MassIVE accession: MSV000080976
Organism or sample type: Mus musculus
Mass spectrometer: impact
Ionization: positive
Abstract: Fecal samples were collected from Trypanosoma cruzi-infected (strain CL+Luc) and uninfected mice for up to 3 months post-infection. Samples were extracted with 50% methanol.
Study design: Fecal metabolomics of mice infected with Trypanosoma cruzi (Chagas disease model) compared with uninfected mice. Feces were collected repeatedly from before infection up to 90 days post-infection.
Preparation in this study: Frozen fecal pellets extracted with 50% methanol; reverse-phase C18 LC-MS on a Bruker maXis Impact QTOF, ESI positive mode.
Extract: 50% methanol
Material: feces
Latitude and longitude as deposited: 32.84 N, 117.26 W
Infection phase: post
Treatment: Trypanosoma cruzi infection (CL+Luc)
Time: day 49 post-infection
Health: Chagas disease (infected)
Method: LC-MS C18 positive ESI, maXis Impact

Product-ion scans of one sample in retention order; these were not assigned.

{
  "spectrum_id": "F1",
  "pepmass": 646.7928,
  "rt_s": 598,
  "peaks": [[117.094, 43], [175.136, 30], [313.202, 36], [371.242, 31], [380.246, 42], [389.252, 68], [409.268, 47], [438.290, 55], [438.793, 34], [447.294, 100], [467.311, 53], [496.332, 37], [505.335, 83], [563.378, 75], [621.417, 78], [643.438, 49], [643.772, 73], [644.107, 34]]
}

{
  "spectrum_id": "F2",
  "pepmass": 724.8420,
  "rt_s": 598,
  "peaks": [[115.079, 43], [117.095, 85], [157.126, 51], [175.136, 66], [439.281, 51], [447.294, 71], [467.306, 44], [468.301, 59], [497.322, 46], [505.332, 74], [526.343, 46], [563.376, 51], [621.419, 68], [679.459, 65], [681.441, 48], [721.150, 70], [721.486, 100], [721.817, 77]]
}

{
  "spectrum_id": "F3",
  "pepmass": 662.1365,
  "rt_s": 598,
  "peaks": [[117.095, 83], [175.136, 61], [375.237, 53], [389.253, 87], [402.261, 59], [409.270, 59], [431.280, 76], [433.278, 91], [438.291, 67], [447.293, 100], [460.303, 75], [489.322, 72], [491.319, 76], [505.337, 92], [549.361, 60], [563.378, 66], [607.403, 78], [621.419, 78]]
}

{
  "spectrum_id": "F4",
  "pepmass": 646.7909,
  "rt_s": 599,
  "peaks": [[117.095, 48], [175.136, 31], [313.201, 30], [371.242, 24], [380.248, 36], [389.252, 74], [409.269, 58], [438.288, 52], [438.789, 30], [447.293, 100], [467.309, 49], [467.811, 24], [496.330, 36], [505.336, 71], [525.351, 27], [563.375, 64], [621.418, 79], [622.423, 31]]
}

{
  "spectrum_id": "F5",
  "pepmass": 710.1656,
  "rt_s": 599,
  "peaks": [[117.095, 82], [175.136, 57], [233.177, 44], [389.251, 66], [405.246, 47], [417.266, 45], [446.286, 51], [447.291, 66], [475.309, 47], [504.328, 45], [505.334, 61], [563.377, 56], [621.419, 60], [679.459, 61], [695.453, 56], [706.807, 80], [707.145, 100], [707.479, 73]]
}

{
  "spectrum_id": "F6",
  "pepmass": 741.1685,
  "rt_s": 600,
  "peaks": [[117.095, 4], [151.089, 3], [175.135, 5], [389.252, 4], [403.250, 4], [409.269, 4], [432.273, 4], [447.292, 5], [461.294, 4], [490.312, 4], [505.335, 4], [519.332, 3], [548.354, 4], [563.375, 4], [621.419, 4], [679.458, 5], [737.500, 5], [741.169, 100]]
}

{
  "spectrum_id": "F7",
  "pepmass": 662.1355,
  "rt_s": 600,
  "peaks": [[117.095, 66], [175.136, 55], [375.237, 58], [389.252, 78], [402.262, 64], [409.267, 60], [431.280, 74], [433.278, 80], [438.291, 64], [447.294, 100], [460.302, 60], [489.322, 71], [491.320, 73], [505.335, 96], [549.360, 64], [563.376, 73], [607.400, 62], [621.419, 77]]
}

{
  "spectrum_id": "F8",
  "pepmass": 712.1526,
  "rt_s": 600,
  "peaks": [[117.094, 6], [175.136, 5], [388.245, 5], [389.252, 5], [405.248, 4], [417.266, 5], [438.290, 4], [446.289, 5], [447.294, 7], [475.307, 5], [504.328, 5], [505.334, 6], [563.378, 5], [621.418, 6], [637.413, 4], [679.458, 6], [695.454, 5], [712.152, 100]]
}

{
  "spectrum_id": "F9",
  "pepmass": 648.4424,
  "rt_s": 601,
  "peaks": [[117.095, 4], [175.135, 3], [380.246, 5], [389.252, 7], [409.268, 6], [409.771, 3], [438.289, 7], [438.790, 3], [447.293, 8], [467.309, 6], [467.811, 3], [496.331, 5], [505.333, 7], [525.351, 3], [563.376, 6], [621.417, 8], [622.422, 3], [648.442, 100]]
}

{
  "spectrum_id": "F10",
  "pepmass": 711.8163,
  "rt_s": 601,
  "peaks": [[117.095, 5], [175.136, 3], [389.251, 4], [405.245, 3], [417.265, 3], [438.290, 3], [446.287, 4], [447.293, 4], [463.288, 3], [467.309, 3], [475.308, 4], [504.327, 4], [505.335, 4], [563.377, 3], [621.418, 3], [679.459, 4], [695.456, 3], [711.816, 100]]
}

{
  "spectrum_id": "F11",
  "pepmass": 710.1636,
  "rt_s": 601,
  "peaks": [[117.094, 100], [175.136, 86], [389.251, 69], [405.246, 60], [417.263, 60], [438.289, 62], [446.284, 72], [447.293, 97], [475.307, 63], [504.327, 58], [505.333, 95], [563.376, 96], [621.417, 90], [637.412, 57], [679.459, 90], [695.454, 79], [706.807, 76], [707.144, 87]]
}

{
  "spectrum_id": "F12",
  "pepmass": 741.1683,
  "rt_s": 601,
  "peaks": [[117.096, 5], [175.136, 4], [389.251, 4], [403.247, 4], [432.269, 5], [447.292, 6], [461.292, 4], [467.306, 4], [490.313, 5], [505.332, 5], [519.332, 5], [548.355, 4], [563.375, 4], [621.416, 5], [679.457, 5], [725.465, 4], [737.498, 5], [741.168, 100]]
}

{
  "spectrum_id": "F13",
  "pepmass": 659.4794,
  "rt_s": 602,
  "peaks": [[117.095, 44], [389.251, 40], [402.260, 31], [409.266, 33], [431.281, 33], [433.279, 41], [438.290, 38], [447.293, 59], [460.301, 33], [491.318, 41], [505.335, 44], [549.362, 32], [563.375, 39], [621.417, 43], [656.432, 74], [656.682, 100], [656.936, 88], [657.185, 49]]
}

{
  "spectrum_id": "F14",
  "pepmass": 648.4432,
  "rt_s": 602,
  "peaks": [[117.095, 4], [175.136, 3], [313.201, 3], [380.248, 5], [389.253, 7], [409.268, 6], [438.290, 6], [438.792, 3], [447.294, 9], [467.310, 5], [467.813, 3], [496.331, 4], [505.335, 7], [525.353, 3], [563.376, 6], [621.419, 7], [622.422, 3], [648.444, 100]]
}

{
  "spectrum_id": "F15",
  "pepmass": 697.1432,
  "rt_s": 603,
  "peaks": [[117.095, 5], [175.136, 3], [389.252, 4], [409.268, 4], [419.263, 3], [424.273, 4], [438.290, 3], [447.294, 5], [453.295, 4], [477.305, 3], [482.318, 5], [505.335, 5], [511.336, 3], [563.376, 4], [621.419, 4], [651.429, 4], [679.458, 5], [697.143, 100]]
}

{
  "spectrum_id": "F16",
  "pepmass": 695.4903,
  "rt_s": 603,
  "peaks": [[117.095, 100], [175.136, 70], [389.252, 64], [419.264, 70], [424.274, 62], [438.289, 60], [447.293, 91], [453.295, 72], [477.306, 64], [482.317, 56], [505.335, 62], [535.346, 56], [563.375, 62], [593.386, 58], [621.419, 64], [651.430, 66], [679.459, 81], [692.472, 90]]
}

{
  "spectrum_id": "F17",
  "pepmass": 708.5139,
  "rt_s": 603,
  "peaks": [[117.095, 90], [175.136, 59], [389.251, 70], [417.266, 71], [438.290, 65], [446.288, 80], [447.294, 100], [475.309, 70], [504.327, 63], [505.335, 77], [533.351, 56], [563.378, 73], [621.419, 88], [679.462, 74], [695.455, 61], [706.141, 64], [706.474, 93], [706.811, 77]]
}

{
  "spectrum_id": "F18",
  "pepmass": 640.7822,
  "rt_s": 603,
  "peaks": [[117.095, 62], [157.127, 25], [175.136, 42], [186.127, 25], [233.177, 28], [313.200, 24], [380.248, 34], [389.253, 73], [409.270, 46], [438.289, 48], [438.794, 25], [447.295, 100], [467.312, 36], [496.330, 30], [505.335, 78], [525.351, 22], [563.377, 77], [621.419, 61]]
}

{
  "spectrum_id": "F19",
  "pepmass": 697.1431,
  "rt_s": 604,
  "peaks": [[117.095, 5], [175.137, 3], [389.253, 4], [395.252, 3], [409.269, 3], [419.263, 4], [424.275, 4], [438.290, 4], [447.293, 5], [453.295, 5], [467.311, 4], [482.318, 4], [505.336, 4], [563.378, 4], [621.420, 4], [651.431, 3], [679.461, 4], [697.144, 100]]
}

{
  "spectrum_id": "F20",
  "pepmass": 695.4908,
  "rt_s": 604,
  "peaks": [[117.095, 87], [175.136, 82], [389.253, 64], [395.252, 62], [409.270, 69], [419.264, 70], [424.275, 60], [438.291, 60], [447.297, 83], [453.295, 77], [477.304, 65], [482.317, 73], [505.337, 93], [511.337, 62], [563.378, 80], [621.420, 82], [651.430, 70], [679.460, 100]]
}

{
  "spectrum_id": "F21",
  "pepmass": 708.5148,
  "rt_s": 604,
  "peaks": [[117.095, 100], [175.136, 71], [389.253, 72], [405.248, 65], [409.269, 70], [417.266, 87], [446.287, 91], [447.294, 95], [475.308, 94], [504.329, 76], [505.335, 89], [563.375, 85], [621.420, 85], [679.462, 80], [695.459, 62], [706.139, 81], [706.474, 89], [706.811, 85]]
}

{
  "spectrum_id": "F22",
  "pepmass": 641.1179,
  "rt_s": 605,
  "peaks": [[117.095, 62], [175.136, 41], [186.127, 22], [233.177, 24], [313.200, 25], [331.211, 27], [351.228, 25], [380.248, 32], [389.252, 74], [409.267, 43], [438.289, 42], [447.296, 100], [467.310, 46], [496.332, 30], [505.336, 84], [525.353, 22], [563.378, 67], [621.420, 70]]
}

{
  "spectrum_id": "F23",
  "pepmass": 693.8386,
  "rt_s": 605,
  "peaks": [[117.095, 98], [175.136, 83], [389.252, 79], [395.252, 65], [409.271, 77], [419.262, 75], [424.275, 79], [438.289, 71], [447.294, 100], [453.296, 93], [467.311, 80], [482.316, 77], [505.336, 86], [511.338, 71], [563.377, 81], [593.389, 65], [621.418, 84], [679.461, 91]]
}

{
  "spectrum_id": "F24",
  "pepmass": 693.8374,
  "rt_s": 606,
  "peaks": [[117.095, 90], [175.136, 61], [389.251, 78], [395.252, 61], [409.269, 63], [419.262, 70], [424.271, 61], [438.289, 61], [447.293, 92], [453.294, 84], [477.304, 64], [482.314, 70], [505.334, 83], [511.334, 69], [563.374, 74], [621.418, 78], [651.429, 70], [679.460, 100]]
}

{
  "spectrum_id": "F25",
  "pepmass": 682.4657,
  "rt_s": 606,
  "peaks": [[117.094, 6], [389.251, 5], [402.260, 4], [409.267, 5], [431.281, 5], [433.279, 5], [438.289, 4], [447.294, 5], [460.302, 6], [467.308, 5], [489.322, 5], [505.336, 6], [563.376, 4], [621.420, 5], [678.951, 5], [679.455, 9], [680.467, 4], [682.466, 100]]
}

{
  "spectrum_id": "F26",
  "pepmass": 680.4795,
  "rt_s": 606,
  "peaks": [[117.094, 29], [175.136, 30], [389.253, 29], [402.260, 32], [433.278, 32], [447.293, 36], [460.300, 29], [505.335, 32], [563.376, 30], [621.418, 33], [677.457, 100], [677.703, 31], [677.796, 65], [677.960, 32], [678.126, 44], [678.450, 74], [678.700, 77], [678.949, 59]]
}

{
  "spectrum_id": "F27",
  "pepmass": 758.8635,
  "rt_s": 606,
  "peaks": [[117.094, 57], [133.090, 28], [157.124, 30], [175.136, 62], [233.175, 32], [389.253, 27], [447.290, 27], [461.293, 29], [490.312, 27], [505.336, 29], [563.374, 25], [679.456, 30], [737.502, 25], [755.170, 52], [755.506, 100], [755.842, 100], [756.178, 44], [756.505, 35]]
}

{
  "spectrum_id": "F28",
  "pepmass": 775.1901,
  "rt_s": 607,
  "peaks": [[99.085, 3], [117.095, 5], [157.125, 3], [175.136, 3], [380.247, 3], [438.288, 3], [447.293, 4], [483.304, 3], [505.335, 3], [512.325, 3], [563.374, 3], [599.389, 3], [607.401, 3], [621.417, 3], [679.461, 4], [737.499, 3], [769.491, 3], [775.190, 100]]
}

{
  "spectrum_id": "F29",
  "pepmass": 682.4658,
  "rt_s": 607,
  "peaks": [[117.094, 4], [175.135, 4], [389.252, 4], [402.260, 4], [431.281, 4], [433.278, 5], [438.289, 5], [447.293, 6], [460.303, 6], [467.311, 4], [491.318, 4], [505.334, 5], [563.376, 4], [607.400, 4], [621.419, 4], [665.443, 4], [679.457, 6], [682.465, 100]]
}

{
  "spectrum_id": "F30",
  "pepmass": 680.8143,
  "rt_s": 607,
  "peaks": [[117.095, 79], [389.253, 71], [402.260, 72], [431.281, 71], [433.278, 70], [438.288, 68], [447.294, 96], [460.301, 70], [491.318, 71], [505.335, 86], [549.360, 66], [607.404, 67], [621.416, 83], [665.445, 71], [677.457, 74], [678.450, 100], [678.700, 95], [678.949, 70]]
}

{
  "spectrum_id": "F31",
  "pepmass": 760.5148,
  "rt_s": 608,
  "peaks": [[99.085, 3], [117.094, 6], [151.089, 3], [157.124, 3], [175.135, 4], [389.252, 3], [432.271, 3], [438.288, 3], [447.290, 4], [461.292, 3], [490.312, 4], [505.336, 3], [519.335, 3], [548.356, 3], [679.461, 3], [725.465, 3], [737.503, 3], [760.515, 100]]
}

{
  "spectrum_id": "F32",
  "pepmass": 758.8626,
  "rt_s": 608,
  "peaks": [[99.085, 58], [115.079, 54], [117.095, 100], [157.125, 66], [175.136, 95], [233.176, 57], [389.251, 50], [432.270, 53], [447.292, 61], [467.309, 53], [505.334, 58], [563.378, 60], [621.421, 57], [679.459, 59], [737.502, 63], [755.170, 82], [755.507, 82], [755.840, 90]]
}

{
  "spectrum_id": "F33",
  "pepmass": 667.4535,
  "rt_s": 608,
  "peaks": [[117.095, 6], [175.135, 5], [380.247, 8], [389.252, 8], [409.268, 9], [438.289, 8], [447.293, 11], [467.311, 9], [467.811, 5], [496.329, 6], [505.335, 9], [525.348, 5], [563.375, 9], [621.419, 10], [648.108, 10], [648.443, 12], [648.776, 7], [667.454, 100]]
}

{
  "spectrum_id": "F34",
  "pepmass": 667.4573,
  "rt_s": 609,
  "peaks": [[117.095, 8], [175.137, 5], [380.247, 6], [389.252, 9], [409.269, 7], [409.771, 4], [438.290, 10], [438.791, 4], [447.294, 11], [467.310, 9], [496.332, 5], [505.335, 10], [563.377, 8], [621.419, 9], [648.108, 9], [648.443, 8], [648.779, 4], [667.456, 100]]
}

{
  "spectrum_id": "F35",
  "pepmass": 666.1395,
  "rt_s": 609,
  "peaks": [[117.095, 24], [175.137, 18], [389.252, 37], [409.269, 25], [438.290, 32], [447.295, 48], [467.309, 32], [496.327, 22], [505.335, 41], [525.351, 19], [563.378, 35], [621.421, 35], [648.109, 21], [648.442, 19], [662.786, 64], [663.120, 100], [663.454, 67], [663.789, 33]]
}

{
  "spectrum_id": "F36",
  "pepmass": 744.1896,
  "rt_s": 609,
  "peaks": [[99.085, 38], [117.095, 90], [157.126, 38], [175.137, 80], [233.178, 36], [389.254, 41], [410.259, 37], [439.280, 38], [447.293, 40], [468.300, 40], [505.334, 42], [621.417, 40], [679.460, 44], [737.500, 41], [740.492, 57], [740.833, 100], [741.169, 94], [741.501, 66]]
}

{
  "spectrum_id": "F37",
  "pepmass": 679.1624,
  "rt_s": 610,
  "peaks": [[117.095, 83], [175.136, 65], [389.251, 68], [402.261, 67], [409.268, 66], [431.283, 89], [433.280, 81], [438.291, 77], [447.294, 100], [460.303, 85], [467.312, 77], [489.323, 68], [491.320, 67], [505.336, 81], [563.377, 80], [607.405, 65], [621.417, 75], [665.445, 79]]
}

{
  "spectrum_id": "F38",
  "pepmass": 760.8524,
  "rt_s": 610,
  "peaks": [[99.085, 4], [117.095, 6], [175.136, 4], [389.251, 4], [403.250, 4], [432.270, 5], [447.292, 5], [461.291, 6], [467.313, 4], [490.314, 5], [505.334, 4], [519.335, 5], [548.356, 4], [577.380, 4], [621.416, 5], [679.460, 5], [737.503, 4], [760.852, 100]]
}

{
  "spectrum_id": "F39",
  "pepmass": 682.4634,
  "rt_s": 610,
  "peaks": [[117.095, 4], [375.235, 3], [389.250, 4], [402.258, 4], [409.267, 3], [431.278, 4], [433.276, 4], [438.288, 4], [447.292, 5], [460.301, 4], [467.309, 4], [489.320, 4], [505.333, 5], [563.376, 4], [621.416, 4], [665.442, 4], [679.457, 6], [682.464, 100]]
}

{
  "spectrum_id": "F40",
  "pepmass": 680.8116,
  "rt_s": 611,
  "peaks": [[117.095, 88], [175.135, 66], [389.250, 72], [409.267, 59], [431.278, 72], [433.276, 77], [438.288, 56], [447.291, 100], [460.302, 71], [467.307, 53], [489.320, 71], [491.318, 68], [505.332, 82], [549.359, 55], [563.374, 85], [607.400, 72], [621.415, 82], [665.443, 81]]
}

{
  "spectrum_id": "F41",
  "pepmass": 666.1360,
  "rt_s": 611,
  "peaks": [[117.095, 53], [175.135, 42], [233.175, 32], [313.201, 34], [380.247, 49], [389.251, 72], [409.267, 62], [438.288, 64], [447.292, 100], [467.308, 60], [496.330, 47], [505.334, 91], [525.350, 37], [563.375, 73], [621.415, 86], [662.782, 32], [663.117, 57], [663.453, 37]]
}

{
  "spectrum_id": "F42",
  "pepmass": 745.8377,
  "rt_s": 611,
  "peaks": [[117.095, 5], [175.136, 3], [389.251, 3], [410.258, 3], [438.287, 3], [439.278, 4], [447.290, 4], [467.309, 3], [468.300, 3], [497.320, 3], [505.334, 3], [526.340, 4], [555.363, 3], [563.373, 3], [679.457, 3], [737.498, 3], [739.481, 3], [745.838, 100]]
}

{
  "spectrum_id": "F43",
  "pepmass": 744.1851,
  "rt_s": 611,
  "peaks": [[117.095, 100], [157.124, 67], [175.134, 76], [233.176, 58], [439.277, 57], [447.293, 66], [467.307, 62], [468.302, 56], [497.319, 72], [505.334, 55], [563.373, 59], [621.416, 64], [679.457, 65], [737.500, 61], [739.481, 53], [740.493, 54], [740.828, 73], [741.161, 68]]
}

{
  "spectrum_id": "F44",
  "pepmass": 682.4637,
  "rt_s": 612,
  "peaks": [[117.094, 4], [389.250, 4], [409.266, 4], [431.280, 4], [433.276, 4], [438.289, 4], [447.292, 5], [460.300, 4], [467.307, 3], [489.320, 4], [491.318, 4], [505.333, 4], [563.374, 3], [607.400, 3], [621.416, 4], [665.443, 4], [679.458, 5], [682.464, 100]]
}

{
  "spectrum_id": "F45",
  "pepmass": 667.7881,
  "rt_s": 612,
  "peaks": [[117.095, 5], [175.135, 3], [313.198, 3], [380.245, 5], [389.251, 7], [409.267, 6], [438.287, 7], [438.790, 3], [447.291, 9], [467.308, 6], [467.812, 3], [496.329, 5], [505.333, 8], [525.351, 4], [563.375, 7], [621.417, 7], [622.421, 3], [667.789, 100]]
}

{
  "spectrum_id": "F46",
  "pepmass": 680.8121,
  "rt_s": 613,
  "peaks": [[117.095, 91], [175.136, 70], [389.250, 81], [409.268, 62], [431.280, 87], [433.277, 86], [438.289, 66], [447.293, 100], [460.300, 69], [467.309, 65], [489.319, 67], [491.317, 68], [505.333, 92], [549.359, 66], [563.375, 93], [607.400, 68], [621.417, 87], [665.441, 90]]
}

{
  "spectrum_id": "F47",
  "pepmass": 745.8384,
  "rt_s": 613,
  "peaks": [[117.095, 4], [157.125, 3], [389.250, 4], [409.267, 3], [410.259, 4], [438.287, 4], [439.276, 4], [447.292, 4], [468.301, 5], [497.322, 3], [505.332, 4], [526.341, 3], [563.375, 3], [621.416, 4], [679.456, 4], [737.499, 4], [739.481, 4], [745.838, 100]]
}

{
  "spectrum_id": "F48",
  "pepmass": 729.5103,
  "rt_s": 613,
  "peaks": [[117.095, 100], [157.126, 46], [175.135, 65], [233.175, 41], [388.245, 42], [409.266, 55], [417.265, 46], [447.292, 57], [475.304, 48], [504.329, 47], [505.335, 45], [563.375, 50], [621.415, 51], [679.457, 49], [695.455, 45], [726.157, 57], [726.488, 62], [726.825, 42]]
}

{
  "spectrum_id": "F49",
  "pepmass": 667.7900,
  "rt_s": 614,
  "peaks": [[117.095, 4], [175.136, 3], [313.199, 3], [380.249, 4], [389.252, 6], [409.268, 6], [438.288, 7], [438.790, 3], [447.293, 9], [467.309, 6], [467.811, 3], [496.330, 5], [496.833, 3], [505.334, 7], [525.351, 4], [563.376, 6], [621.417, 7], [667.790, 100]]
}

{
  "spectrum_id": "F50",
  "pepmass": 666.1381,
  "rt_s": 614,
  "peaks": [[117.095, 50], [175.136, 44], [186.128, 28], [313.201, 31], [380.248, 52], [389.252, 74], [409.268, 63], [409.768, 29], [438.289, 69], [438.791, 33], [447.293, 100], [467.309, 62], [496.330, 55], [505.334, 83], [525.352, 36], [563.376, 76], [621.418, 86], [622.422, 29]]
}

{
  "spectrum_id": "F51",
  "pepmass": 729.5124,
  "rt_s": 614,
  "peaks": [[117.095, 100], [157.125, 70], [389.251, 67], [409.268, 71], [417.267, 79], [438.289, 72], [446.286, 69], [447.292, 99], [475.307, 65], [504.327, 73], [505.335, 91], [533.350, 64], [563.376, 69], [621.418, 72], [679.461, 91], [695.455, 70], [726.158, 71], [726.491, 87]]
}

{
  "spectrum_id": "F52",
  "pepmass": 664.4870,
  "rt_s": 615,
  "peaks": [[117.095, 52], [175.136, 34], [186.127, 29], [380.246, 52], [389.252, 76], [409.268, 68], [438.289, 72], [438.790, 31], [447.294, 100], [467.310, 71], [467.811, 30], [496.331, 60], [496.831, 30], [505.336, 80], [525.350, 42], [554.372, 29], [563.376, 72], [621.418, 82]]
}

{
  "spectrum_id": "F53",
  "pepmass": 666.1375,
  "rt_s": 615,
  "peaks": [[117.094, 54], [175.136, 36], [313.199, 30], [380.247, 42], [389.251, 72], [409.268, 61], [409.769, 28], [438.288, 72], [438.790, 32], [447.293, 100], [467.310, 64], [467.811, 29], [496.330, 49], [505.334, 90], [525.350, 34], [563.375, 80], [621.417, 87], [622.421, 30]]
}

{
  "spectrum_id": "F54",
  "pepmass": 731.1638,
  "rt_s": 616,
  "peaks": [[117.095, 4], [175.136, 3], [389.251, 3], [409.267, 3], [417.265, 4], [438.289, 4], [446.287, 4], [447.293, 4], [467.310, 3], [475.308, 4], [504.328, 3], [505.334, 4], [533.348, 3], [563.375, 3], [621.416, 3], [679.457, 4], [695.457, 3], [731.164, 100]]
}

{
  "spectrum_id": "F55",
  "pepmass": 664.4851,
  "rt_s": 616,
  "peaks": [[117.095, 47], [175.136, 33], [313.200, 31], [380.247, 52], [389.251, 77], [409.268, 74], [438.289, 78], [438.791, 35], [447.293, 100], [467.310, 70], [467.811, 31], [496.331, 51], [496.832, 28], [505.334, 81], [525.351, 40], [563.375, 79], [621.418, 84], [622.421, 29]]
}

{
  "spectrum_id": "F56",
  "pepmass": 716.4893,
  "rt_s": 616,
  "peaks": [[117.095, 4], [389.252, 4], [409.269, 4], [419.262, 4], [424.272, 4], [438.287, 4], [447.294, 5], [453.293, 5], [467.311, 4], [482.315, 4], [505.333, 4], [511.338, 4], [563.376, 4], [621.416, 4], [651.426, 3], [679.458, 4], [709.469, 4], [716.488, 100]]
}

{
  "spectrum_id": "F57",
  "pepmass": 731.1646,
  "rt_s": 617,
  "peaks": [[117.095, 4], [175.135, 3], [388.246, 3], [389.251, 3], [405.247, 3], [409.268, 3], [417.266, 4], [438.288, 3], [446.285, 5], [447.293, 5], [467.310, 4], [475.308, 5], [504.328, 4], [505.335, 4], [563.375, 4], [621.419, 4], [679.462, 4], [731.165, 100]]
}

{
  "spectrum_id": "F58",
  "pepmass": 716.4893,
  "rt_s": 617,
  "peaks": [[117.095, 5], [175.136, 3], [389.253, 3], [409.270, 4], [419.261, 4], [424.273, 4], [438.290, 4], [447.293, 5], [453.295, 5], [477.304, 4], [482.315, 5], [505.334, 4], [511.337, 4], [563.376, 4], [621.418, 4], [679.460, 4], [709.471, 4], [716.490, 100]]
}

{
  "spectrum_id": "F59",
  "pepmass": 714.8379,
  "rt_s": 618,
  "peaks": [[117.095, 100], [175.136, 93], [389.251, 64], [395.251, 66], [409.268, 72], [424.274, 82], [438.290, 68], [447.293, 97], [453.295, 91], [477.303, 80], [482.315, 73], [505.335, 72], [563.376, 74], [621.418, 90], [651.432, 62], [667.790, 60], [679.459, 89], [709.472, 85]]
}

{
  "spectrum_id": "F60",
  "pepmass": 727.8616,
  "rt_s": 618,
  "peaks": [[117.095, 99], [175.136, 82], [389.251, 81], [409.268, 71], [417.266, 72], [438.290, 85], [446.287, 96], [447.292, 100], [467.309, 70], [475.307, 98], [504.328, 88], [505.335, 87], [563.376, 88], [621.418, 95], [679.459, 86], [695.454, 67], [725.487, 88], [725.822, 71]]
}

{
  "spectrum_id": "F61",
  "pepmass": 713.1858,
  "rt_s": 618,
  "peaks": [[117.095, 93], [175.136, 92], [389.253, 73], [409.269, 68], [419.262, 72], [424.272, 72], [438.289, 68], [447.294, 88], [453.294, 100], [467.311, 64], [482.314, 84], [496.330, 61], [505.334, 81], [511.336, 78], [563.376, 73], [621.417, 71], [679.461, 91], [709.470, 76]]
}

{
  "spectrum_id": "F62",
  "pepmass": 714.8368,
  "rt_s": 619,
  "peaks": [[117.095, 100], [175.136, 85], [389.253, 80], [419.263, 76], [424.273, 74], [438.289, 76], [447.293, 97], [453.295, 86], [467.312, 66], [477.305, 69], [482.316, 80], [505.336, 74], [511.336, 64], [563.377, 70], [621.420, 87], [651.429, 77], [679.460, 85], [709.472, 80]]
}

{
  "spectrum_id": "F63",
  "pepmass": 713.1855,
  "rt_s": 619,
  "peaks": [[117.095, 86], [175.136, 67], [389.253, 74], [395.253, 68], [409.270, 76], [419.263, 72], [424.274, 91], [438.291, 76], [447.293, 80], [453.295, 100], [477.303, 64], [482.316, 89], [505.335, 78], [563.376, 64], [621.419, 81], [651.432, 64], [679.461, 88], [709.470, 82]]
}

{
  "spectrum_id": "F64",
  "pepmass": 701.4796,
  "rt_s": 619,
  "peaks": [[117.095, 8], [389.252, 5], [409.267, 7], [431.279, 7], [433.278, 7], [438.289, 5], [447.294, 7], [460.302, 6], [489.322, 5], [496.331, 5], [505.338, 6], [549.362, 5], [563.374, 5], [621.419, 6], [682.133, 5], [682.463, 6], [699.478, 6], [701.480, 100]]
}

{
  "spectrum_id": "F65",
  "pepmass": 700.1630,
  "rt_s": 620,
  "peaks": [[117.095, 61], [175.137, 43], [389.253, 46], [431.282, 43], [433.279, 46], [438.289, 45], [447.294, 56], [467.312, 41], [489.320, 43], [505.335, 53], [563.373, 46], [621.416, 57], [665.446, 42], [679.463, 57], [682.462, 43], [696.806, 58], [697.143, 100], [697.479, 54]]
}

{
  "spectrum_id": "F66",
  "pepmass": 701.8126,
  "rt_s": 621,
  "peaks": [[117.095, 6], [175.137, 4], [389.252, 5], [409.268, 5], [431.282, 5], [433.278, 5], [438.290, 5], [447.292, 6], [460.304, 6], [467.308, 5], [489.323, 4], [505.333, 4], [563.376, 4], [607.401, 4], [621.417, 5], [665.443, 4], [679.459, 5], [701.813, 100]]
}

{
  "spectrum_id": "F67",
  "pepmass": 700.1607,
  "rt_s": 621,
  "peaks": [[117.094, 99], [175.135, 79], [389.251, 68], [431.280, 69], [433.277, 73], [438.289, 71], [447.292, 89], [460.301, 68], [467.307, 71], [489.323, 71], [491.319, 73], [505.336, 80], [563.376, 76], [621.416, 76], [665.444, 71], [679.456, 74], [697.139, 100], [697.474, 67]]
}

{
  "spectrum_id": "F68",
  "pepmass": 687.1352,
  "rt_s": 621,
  "peaks": [[117.095, 7], [175.136, 6], [380.246, 8], [389.249, 8], [409.268, 10], [438.291, 9], [447.291, 10], [467.310, 11], [496.330, 7], [505.336, 10], [563.374, 9], [621.417, 10], [667.455, 47], [667.789, 40], [668.126, 22], [668.456, 11], [679.459, 12], [687.137, 100]]
}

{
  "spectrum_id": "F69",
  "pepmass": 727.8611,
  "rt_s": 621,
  "peaks": [[117.095, 29], [175.135, 30], [389.252, 26], [409.267, 37], [417.264, 34], [438.286, 26], [446.288, 30], [447.292, 37], [504.328, 27], [505.331, 32], [621.419, 28], [679.461, 33], [701.474, 41], [701.812, 100], [702.146, 92], [702.482, 47], [725.487, 40], [725.828, 27]]
}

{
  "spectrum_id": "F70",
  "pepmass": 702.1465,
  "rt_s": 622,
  "peaks": [[117.095, 6], [389.251, 6], [402.259, 6], [409.269, 7], [431.281, 8], [433.278, 7], [438.288, 7], [447.293, 7], [460.301, 8], [467.310, 7], [489.320, 7], [496.331, 6], [505.333, 7], [518.343, 5], [621.417, 6], [665.445, 6], [679.457, 6], [702.147, 100]]
}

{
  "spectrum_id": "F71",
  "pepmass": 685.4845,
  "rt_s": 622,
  "peaks": [[117.095, 12], [389.254, 13], [409.269, 11], [438.289, 14], [447.293, 20], [505.335, 14], [563.374, 13], [621.417, 14], [667.456, 26], [667.789, 20], [679.460, 14], [681.948, 14], [682.130, 45], [682.198, 22], [682.463, 100], [682.702, 11], [682.800, 43], [683.134, 27]]
}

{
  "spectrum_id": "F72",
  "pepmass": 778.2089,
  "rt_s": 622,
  "peaks": [[99.084, 46], [117.095, 100], [157.126, 73], [175.136, 96], [233.177, 54], [409.268, 48], [432.272, 51], [461.292, 58], [496.329, 45], [505.337, 48], [519.333, 63], [548.351, 47], [621.418, 52], [679.457, 52], [737.504, 53], [774.518, 47], [774.853, 68], [775.190, 52]]
}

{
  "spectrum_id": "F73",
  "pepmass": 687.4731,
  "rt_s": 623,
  "peaks": [[117.094, 7], [380.246, 10], [389.250, 12], [409.269, 12], [438.290, 17], [447.293, 13], [467.309, 14], [467.814, 7], [496.331, 10], [505.335, 12], [525.350, 7], [563.375, 12], [621.418, 11], [667.454, 21], [667.790, 22], [668.125, 11], [679.460, 15], [687.472, 100]]
}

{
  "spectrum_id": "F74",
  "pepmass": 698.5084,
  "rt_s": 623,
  "peaks": [[117.095, 78], [375.235, 61], [389.252, 81], [402.259, 68], [409.267, 77], [431.280, 96], [433.278, 83], [438.289, 78], [447.294, 100], [460.302, 73], [467.311, 78], [489.321, 83], [491.319, 62], [505.335, 74], [518.345, 73], [621.416, 83], [665.444, 66], [679.460, 75]]
}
